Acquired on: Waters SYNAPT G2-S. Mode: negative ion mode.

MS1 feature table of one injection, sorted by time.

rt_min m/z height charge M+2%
0.43 533.835 3.8e2 - -
0.85 115.004 2.2e3 - -
0.85 146.046 1.1e3 - -
0.85 233.041 8.2e2 - -
0.91 356.060 1.6e3 - -
0.91 181.013 1.4e3 - -
0.91 111.020 9.8e2 - -
0.99 389.011 1.1e3 - -
1.05 317.050 2.2e3 - -
1.05 199.025 2.1e3 - -
1.05 128.072 1.7e3 - -
1.05 300.071 1.5e3 - -
1.05 199.941 1.5e3 - -
1.05 254.034 1.5e3 - -
1.05 279.071 1.3e3 - -
1.05 310.969 1.2e3 - -
1.05 150.971 1.2e3 - -
1.05 207.015 9.3e2 - -
1.05 271.057 7.3e2 - -
1.05 155.951 6.4e2 - -
1.05 186.040 5.5e2 - -
1.11 279.018 1.8e3 - -
1.11 218.067 1.7e3 - -
1.11 417.947 1.6e3 - -
1.11 409.000 1.4e3 - -
1.11 304.103 1.4e3 - -
1.11 663.130 1.1e3 - -
1.11 253.048 1.1e3 - -
1.11 295.103 9.5e2 - -
1.11 100.040 8.5e2 - -
1.11 260.076 6.7e2 - -
1.11 156.066 6.5e2 - -
1.11 343.066 4.9e2 - -
1.19 184.061 2.0e3 - -
1.19 338.051 1.9e3 - -
1.19 323.098 1.3e3 - -
1.19 357.043 1.3e3 - -
1.19 435.080 9.1e2 - -
1.19 282.064 8.6e2 - -
1.25 278.070 1.9e3 - -
1.25 298.070 1.1e3 - -
1.25 130.087 8.9e2 - -
1.25 216.981 6.5e2 - -
1.33 172.098 2.0e3 - -
1.33 296.079 1.5e3 - -
1.33 145.050 1.4e3 - -
1.39 343.916 2.2e3 - -
1.39 305.045 1.9e3 - -
1.39 232.029 1.4e3 - -
1.39 200.953 1.2e3 - -
1.39 245.060 1.2e3 - -
1.39 239.067 8.3e2 - -
1.47 400.982 2.0e3 - -
1.47 213.040 2.0e3 - -
1.47 642.129 2.0e3 - -
1.53 232.083 1.5e3 - -
1.53 241.980 1.1e3 - -
1.53 287.986 7.3e2 - -
1.59 309.011 1.5e3 - -
1.59 191.092 9.5e2 - -
1.67 116.928 1.9e3 - -
1.67 340.068 1.9e3 - -
1.67 202.017 1.9e3 - -
1.67 147.012 1.8e3 - -
1.67 262.002 1.5e3 - -
1.67 320.935 1.4e3 - -
1.67 242.067 6.6e2 - -
1.81 103.003 1.6e3 - -
1.87 246.098 2.0e3 - -
1.87 443.120 2.0e3 - -
1.87 195.030 2.0e3 - -
1.87 196.061 1.6e3 - -
1.87 178.051 1.5e3 - -
1.96 187.061 1.7e3 - -
1.96 375.093 1.1e3 - -
1.96 180.067 1.0e3 - -
2.02 272.023 2.2e3 - -
2.02 417.101 2.2e3 - -
2.02 198.077 2.0e3 - -
2.08 356.099 2.1e3 - -
2.08 433.171 1.9e3 - -
2.08 176.028 1.5e3 - -
2.16 209.045 2.2e3 - -
2.22 244.029 1.8e3 - -
2.22 259.119 1.6e3 - -
2.31 304.087 2.0e3 - -
2.31 445.208 1.6e3 - -
2.31 383.099 1.4e3 - -
2.37 513.129 2.1e3 - -
2.37 329.124 2.0e3 - -
2.45 351.069 2.1e3 - -
2.45 285.134 2.1e3 - -
2.45 306.920 1.1e3 - -
2.45 280.975 1.0e3 - -
2.51 243.124 2.1e3 - -
2.51 387.000 2.0e3 - -
2.51 443.192 1.8e3 - -
2.51 547.018 1.5e3 - -
2.51 383.010 1.5e3 - -
2.51 291.018 1.1e3 - -
2.57 346.133 2.1e3 - -
2.57 208.062 2.1e3 - -
2.57 455.095 1.8e3 - -
2.57 501.165 1.8e3 - -
2.57 343.139 1.3e3 - -
2.65 276.091 2.0e3 - -
2.71 252.945 1.9e3 - -
2.71 203.083 1.9e3 - -
2.71 441.177 1.9e3 - -
2.71 647.127 1.7e3 - -
2.71 404.175 1.4e3 - -
2.71 237.077 1.2e3 - -
2.71 479.084 1.1e3 - -
2.85 304.123 2.2e3 - -
2.85 579.115 1.2e3 - -
2.85 221.046 1.1e3 - -
2.85 301.074 1.1e3 - -
2.85 215.129 1.0e3 - -
2.85 467.032 1.0e3 - -
2.85 429.050 7.7e2 - -
2.85 458.806 6.3e2 - -
2.93 330.842 2.2e3 - -
2.93 321.044 1.1e3 - -
2.93 338.855 7.3e2 - -
2.99 262.987 1.7e3 - -
2.99 363.074 1.7e3 - -
2.99 277.003 1.3e3 - -
3.05 241.053 2.2e3 - -
3.05 637.144 1.8e3 - -
3.05 285.040 1.6e3 - -
3.05 174.937 1.6e3 - -
3.05 461.074 1.5e3 - -
3.05 207.013 1.4e3 - -
3.05 352.824 1.4e3 - -
3.05 503.083 1.3e3 - -
3.05 527.086 9.6e2 - -
3.05 333.191 7.5e2 - -
3.13 219.069 1.7e3 - -
3.13 273.043 1.3e3 - -
3.13 168.890 7.9e2 - -
3.19 379.013 2.3e3 - -
3.19 273.985 1.9e3 - -
3.19 301.166 1.0e3 - -
3.19 559.116 9.7e2 - -
3.19 301.038 8.0e2 - -
3.19 395.878 7.9e2 - -
3.19 391.105 7.1e2 - -
3.27 305.030 1.5e3 - -
3.27 282.991 7.3e2 - -
3.27 255.124 6.8e2 - -
3.33 287.187 1.9e3 - -
3.33 467.121 1.2e3 - -
3.33 179.883 1.1e3 - -
3.33 227.129 1.1e3 - -
3.33 149.024 7.9e2 - -
3.41 367.048 1.1e3 - -
3.41 222.974 9.8e2 - -
3.41 197.061 9.7e2 - -
3.41 569.094 7.7e2 - -
3.41 259.839 7.5e2 - -
3.47 208.053 1.9e3 - -
3.47 367.013 1.7e3 - -
3.47 492.966 1.3e3 - -
3.47 454.971 1.2e3 - -
3.47 196.051 1.1e3 - -
3.47 322.133 8.2e2 - -
3.47 287.832 8.0e2 - -
3.47 572.906 7.0e2 - -
3.53 411.079 2.2e3 - -
3.53 272.829 1.7e3 - -
3.53 232.875 1.6e3 - -
3.53 576.757 1.3e3 - -
3.53 297.171 1.3e3 - -
3.53 598.740 9.3e2 - -
3.53 494.761 8.1e2 - -
3.61 405.177 2.0e3 - -
3.61 535.053 9.0e2 - -
3.61 163.040 8.7e2 - -
3.61 493.100 7.1e2 - -
3.61 151.887 7.0e2 - -
3.61 343.140 6.3e2 - -
3.61 480.787 6.0e2 - -
3.61 598.125 5.6e2 - -
3.61 114.934 4.3e2 - -
3.61 578.754 3.9e2 - -
3.67 232.995 2.2e3 - -
3.67 365.089 1.6e3 - -
3.67 369.065 8.1e2 - -
3.67 555.118 8.1e2 - -
3.67 118.942 7.6e2 - -
3.67 241.108 7.3e2 - -
3.67 213.039 5.8e2 - -
3.67 207.068 5.6e2 - -
3.67 411.167 5.6e2 - -
3.67 301.002 4.4e2 - -
3.67 516.738 3.5e2 - -
3.75 427.197 2.1e3 - -
3.75 196.885 1.7e3 - -
3.75 397.060 1.7e3 - -
3.75 364.997 1.3e3 - -
